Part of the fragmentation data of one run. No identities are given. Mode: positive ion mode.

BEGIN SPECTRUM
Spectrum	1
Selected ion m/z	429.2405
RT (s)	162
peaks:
(73.0238, 26)
(272.1525, 83)
(309.2123, 70)
(429.2420, 1000)
END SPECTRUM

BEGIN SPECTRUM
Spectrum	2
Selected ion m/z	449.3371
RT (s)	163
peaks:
(59.0635, 385)
(386.2338, 11)
(405.0833, 15)
(449.3361, 1000)
END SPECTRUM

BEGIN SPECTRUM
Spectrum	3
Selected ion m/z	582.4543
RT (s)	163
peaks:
(88.1135, 26)
(283.2638, 828)
(301.2257, 20)
(314.2751, 70)
(335.1931, 41)
(472.3240, 25)
(565.4242, 184)
(565.4434, 67)
(582.4565, 1000)
END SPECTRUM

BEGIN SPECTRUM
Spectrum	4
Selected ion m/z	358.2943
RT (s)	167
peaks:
(87.0449, 46)
(152.0608, 43)
(229.0385, 49)
(251.0503, 37)
(256.9680, 28)
(298.2833, 102)
(341.0924, 1000)
(358.2969, 801)
END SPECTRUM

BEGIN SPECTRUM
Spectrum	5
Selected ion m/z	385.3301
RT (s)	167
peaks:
(57.0722, 115)
(59.0644, 234)
(73.0280, 163)
(88.1143, 215)
(89.0574, 72)
(123.1230, 212)
(228.1344, 173)
(256.1239, 549)
(264.9445, 248)
(385.3293, 1000)
END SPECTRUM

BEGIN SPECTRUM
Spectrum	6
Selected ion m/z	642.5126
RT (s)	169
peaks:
(133.0916, 28)
(177.1109, 24)
(256.2694, 10)
(299.2854, 31)
(501.3014, 121)
(522.3772, 363)
(560.3566, 29)
(560.3685, 48)
(580.8838, 29)
(625.4794, 254)
(625.4978, 83)
(642.5048, 1000)
END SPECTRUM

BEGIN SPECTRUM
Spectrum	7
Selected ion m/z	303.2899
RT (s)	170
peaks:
(88.1142, 210)
(138.9665, 1000)
(165.0212, 82)
(181.0137, 689)
(182.9828, 541)
(183.0312, 87)
(199.0244, 361)
(220.1294, 855)
(220.9662, 285)
(231.0787, 292)
END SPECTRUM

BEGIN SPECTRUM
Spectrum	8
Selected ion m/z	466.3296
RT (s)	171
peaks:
(88.1116, 12)
(239.1504, 11)
(283.8989, 27)
(294.3134, 190)
(312.3236, 118)
(379.2467, 14)
(392.2921, 25)
(448.3258, 104)
(449.3704, 26)
(449.3823, 8)
(466.3279, 1000)
END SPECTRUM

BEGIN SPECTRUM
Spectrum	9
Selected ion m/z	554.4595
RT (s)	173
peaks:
(73.0488, 29)
(207.0315, 135)
(223.0644, 278)
(267.0007, 215)
(281.0524, 217)
(297.0850, 44)
(315.0974, 21)
(341.0187, 64)
(355.0703, 601)
(371.1007, 1000)
(429.0938, 41)
(445.1175, 40)
(450.2360, 28)
(503.1143, 33)
(519.1364, 48)
(537.1483, 93)
(537.4351, 92)
(554.4572, 295)
END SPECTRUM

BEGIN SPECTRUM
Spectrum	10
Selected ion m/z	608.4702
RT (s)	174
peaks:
(217.1032, 18)
(309.2795, 660)
(341.3087, 19)
(548.1884, 23)
(548.3351, 29)
(548.3533, 18)
(591.3563, 24)
(591.4257, 38)
(591.4529, 166)
(608.4735, 1000)
END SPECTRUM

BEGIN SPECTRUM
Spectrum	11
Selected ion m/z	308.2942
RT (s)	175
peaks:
(84.0854, 439)
(88.1130, 427)
(98.9830, 1000)
(113.0552, 76)
(157.1214, 180)
(185.1521, 195)
(225.1765, 323)
(248.0064, 339)
(266.1576, 352)
(291.1926, 123)
(291.2504, 123)
END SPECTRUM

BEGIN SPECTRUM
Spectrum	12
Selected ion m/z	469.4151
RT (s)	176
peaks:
(69.0709, 34)
(88.1133, 1000)
(90.0706, 39)
(133.0878, 95)
(143.1464, 99)
(177.1193, 110)
(283.1732, 383)
(409.2272, 586)
(409.2529, 879)
(451.2191, 176)
(452.3711, 924)
END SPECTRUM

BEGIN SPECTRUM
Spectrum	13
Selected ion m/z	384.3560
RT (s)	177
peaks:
(57.0722, 114)
(59.0633, 87)
(73.0310, 285)
(88.1142, 113)
(102.1283, 94)
(121.0718, 126)
(133.0848, 51)
(165.0921, 224)
(183.1165, 60)
(201.1245, 47)
(227.1284, 691)
(255.1217, 1000)
(288.9240, 180)
(297.2269, 77)
(323.2244, 117)
(324.2292, 310)
(324.2503, 40)
(349.0157, 42)
END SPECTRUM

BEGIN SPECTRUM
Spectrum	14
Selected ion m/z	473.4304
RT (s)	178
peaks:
(88.1151, 143)
(315.1766, 38)
(316.1792, 25)
(413.2661, 1000)
(428.3061, 76)
(473.4286, 174)
END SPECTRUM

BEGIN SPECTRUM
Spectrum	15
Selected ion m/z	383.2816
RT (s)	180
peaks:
(137.0694, 22)
(309.2019, 84)
(323.2260, 1000)
(366.2051, 25)
END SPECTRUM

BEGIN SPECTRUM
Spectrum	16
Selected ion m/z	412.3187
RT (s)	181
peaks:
(57.0784, 33)
(88.1102, 62)
(89.0629, 81)
(100.1136, 140)
(102.1331, 37)
(107.0652, 19)
(107.0717, 127)
(275.2556, 873)
(330.2393, 112)
(352.3144, 185)
(377.3299, 36)
(394.2983, 73)
(395.2833, 147)
(395.3016, 73)
(412.3207, 1000)
END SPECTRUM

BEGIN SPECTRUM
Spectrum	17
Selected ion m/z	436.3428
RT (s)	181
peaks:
(113.1351, 16)
(149.0220, 360)
(165.0267, 12)
(167.0365, 90)
(261.1476, 50)
(279.1620, 90)
(367.2755, 12)
(391.2825, 554)
(391.3345, 18)
(436.3407, 1000)
END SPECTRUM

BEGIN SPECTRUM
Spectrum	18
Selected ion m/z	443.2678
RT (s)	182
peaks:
(309.2155, 201)
(323.2267, 1000)
(341.2418, 24)
(383.2492, 316)
(383.2808, 225)
(443.2643, 569)
END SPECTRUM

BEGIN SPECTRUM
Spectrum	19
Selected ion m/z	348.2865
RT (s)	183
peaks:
(84.0808, 89)
(86.0981, 22)
(98.9792, 48)
(98.9868, 249)
(98.9951, 72)
(176.9839, 234)
(176.9940, 129)
(252.9955, 346)
(254.9934, 135)
(331.0006, 1000)
(331.0218, 88)
END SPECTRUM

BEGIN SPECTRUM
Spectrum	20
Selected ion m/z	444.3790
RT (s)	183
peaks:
(89.0640, 88)
(100.1132, 60)
(165.0870, 51)
(165.0973, 51)
(309.2236, 257)
(310.2055, 82)
(310.2207, 70)
(315.1710, 173)
(315.1871, 165)
(323.2236, 310)
(324.2304, 1000)
(384.2546, 385)
(384.2919, 182)
(427.3078, 760)
(444.3733, 196)
END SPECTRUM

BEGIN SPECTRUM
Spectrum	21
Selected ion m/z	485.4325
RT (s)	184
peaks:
(100.1143, 44)
(307.2547, 156)
(324.2258, 559)
(351.1901, 83)
(367.2733, 170)
(384.2522, 1000)
(467.3540, 288)
END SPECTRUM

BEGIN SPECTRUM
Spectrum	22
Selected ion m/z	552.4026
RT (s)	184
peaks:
(83.0837, 80)
(327.2916, 197)
(552.3988, 1000)
END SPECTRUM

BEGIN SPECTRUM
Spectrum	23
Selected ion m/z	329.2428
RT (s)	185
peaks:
(62.0620, 12)
(80.9743, 22)
(90.0680, 14)
(98.9863, 440)
(174.9929, 117)
(176.9893, 119)
(250.9999, 103)
(251.0158, 20)
(252.9977, 215)
(253.1315, 24)
(284.1810, 75)
(312.1716, 26)
(312.1829, 18)
(329.2420, 1000)
END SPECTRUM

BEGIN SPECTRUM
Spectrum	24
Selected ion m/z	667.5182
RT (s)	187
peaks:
(309.2099, 254)
(323.2254, 175)
(327.2266, 6)
(365.2325, 8)
(383.2464, 38)
(607.4949, 107)
(649.5245, 5)
(667.5175, 1000)
END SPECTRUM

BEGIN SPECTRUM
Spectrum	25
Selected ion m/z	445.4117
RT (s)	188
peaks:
(165.0950, 32)
(309.2098, 60)
(310.2111, 80)
(310.2409, 27)
(311.2216, 47)
(315.1782, 40)
(316.1922, 72)
(323.2240, 54)
(324.2209, 60)
(325.2309, 208)
(362.1562, 22)
(385.2658, 33)
(427.2451, 23)
(427.3606, 90)
(428.2551, 23)
(428.2858, 16)
(428.3079, 70)
(445.4162, 1000)
END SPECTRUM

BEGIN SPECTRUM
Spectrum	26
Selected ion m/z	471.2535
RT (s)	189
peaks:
(128.0162, 21)
(327.2879, 92)
(328.2928, 360)
(411.2714, 19)
(413.2459, 19)
(413.2698, 57)
(435.2903, 15)
(436.2878, 452)
(454.2917, 108)
(454.3103, 162)
(471.2561, 1000)
END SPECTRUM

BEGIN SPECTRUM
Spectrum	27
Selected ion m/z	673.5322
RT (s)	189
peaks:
(329.2428, 1000)
(367.2849, 163)
(389.2679, 45)
(613.4912, 23)
(613.5236, 28)
(673.5352, 548)
END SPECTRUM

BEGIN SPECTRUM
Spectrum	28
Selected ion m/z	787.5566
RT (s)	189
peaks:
(309.2091, 187)
(367.2822, 41)
(383.2478, 64)
(397.2911, 25)
(401.2572, 41)
(443.2608, 1000)
(635.4951, 55)
(653.5068, 36)
(727.4772, 24)
(727.5385, 270)
(787.5582, 643)
END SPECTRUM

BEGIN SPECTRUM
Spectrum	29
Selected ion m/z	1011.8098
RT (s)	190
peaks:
(309.2088, 65)
(383.2483, 24)
(635.4941, 31)
(653.5030, 29)
(667.5179, 1000)
(727.5413, 123)
(1011.8075, 894)
END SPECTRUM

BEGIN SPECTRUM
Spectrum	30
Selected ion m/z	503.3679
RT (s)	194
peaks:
(309.2090, 133)
(323.2256, 440)
(341.2376, 13)
(383.1786, 13)
(383.2471, 225)
(383.2858, 39)
(443.1996, 20)
(443.2665, 236)
(443.3110, 12)
(443.3389, 14)
(485.3565, 24)
(503.3688, 1000)
END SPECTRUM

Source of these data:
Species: Homo sapiens
Study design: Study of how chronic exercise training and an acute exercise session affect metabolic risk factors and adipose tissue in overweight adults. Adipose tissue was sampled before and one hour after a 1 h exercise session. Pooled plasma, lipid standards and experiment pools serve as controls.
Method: QTOF positive mode
Treatment: before acute exercise
Material: subcutaneous adipose tissue
Data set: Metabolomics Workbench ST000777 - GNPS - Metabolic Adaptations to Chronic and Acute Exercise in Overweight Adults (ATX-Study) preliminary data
